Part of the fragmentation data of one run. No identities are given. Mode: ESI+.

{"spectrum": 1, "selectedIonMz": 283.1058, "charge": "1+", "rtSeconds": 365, "ms2": {"108.055": 1000, "109.063": 810, "197.070": 514, "107.048": 343, "167.059": 333, "198.077": 146, "110.069": 129, "169.076": 112, "192.065": 103, "136.073": 92, "211.081": 85, "193.072": 85, "182.081": 82, "181.073": 76, "120.052": 72, "283.106": 62, "219.089": 57, "135.066": 52, "221.066": 49, "137.057": 48, "163.057": 43, "115.054": 42, "122.068": 41, "164.070": 41, "209.111": 39, "147.066": 39, "110.985": 38, "107.974": 37, "206.083": 35, "154.064": 33, "153.020": 32, "139.085": 32, "106.041": 31, "122.083": 31, "199.017": 30, "130.062": 30}}

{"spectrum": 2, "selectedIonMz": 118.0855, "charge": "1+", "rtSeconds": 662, "ms2": {"117.057": 1000}}

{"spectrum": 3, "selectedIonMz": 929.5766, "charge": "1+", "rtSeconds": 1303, "ms2": {"605.238": 1000, "545.216": 232, "651.277": 142, "573.210": 103, "606.241": 84, "591.254": 58, "529.222": 42, "901.573": 22}}

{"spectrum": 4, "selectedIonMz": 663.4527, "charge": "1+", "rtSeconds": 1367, "ms2": {"495.264": 1000, "439.202": 512, "383.138": 151, "551.327": 142, "327.077": 47, "496.266": 40, "440.206": 21}}

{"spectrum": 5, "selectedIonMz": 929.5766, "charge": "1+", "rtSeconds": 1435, "ms2": {"605.237": 1000, "545.217": 241, "651.277": 107, "573.209": 94, "606.240": 62, "591.257": 43, "529.220": 28, "901.585": 24}}

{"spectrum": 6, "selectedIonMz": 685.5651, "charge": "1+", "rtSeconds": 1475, "ms2": {"133.085": 1000, "134.089": 196, "117.091": 152, "111.114": 145, "177.111": 121, "113.131": 52, "131.070": 47, "178.114": 40, "100.119": 39, "127.145": 34, "125.131": 33, "103.076": 26, "112.116": 24, "101.112": 22, "118.094": 21}}

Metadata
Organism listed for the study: Environmental
MS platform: Agilent 6545 LC/Q-TOF
Sample: medium: GAM medium
Data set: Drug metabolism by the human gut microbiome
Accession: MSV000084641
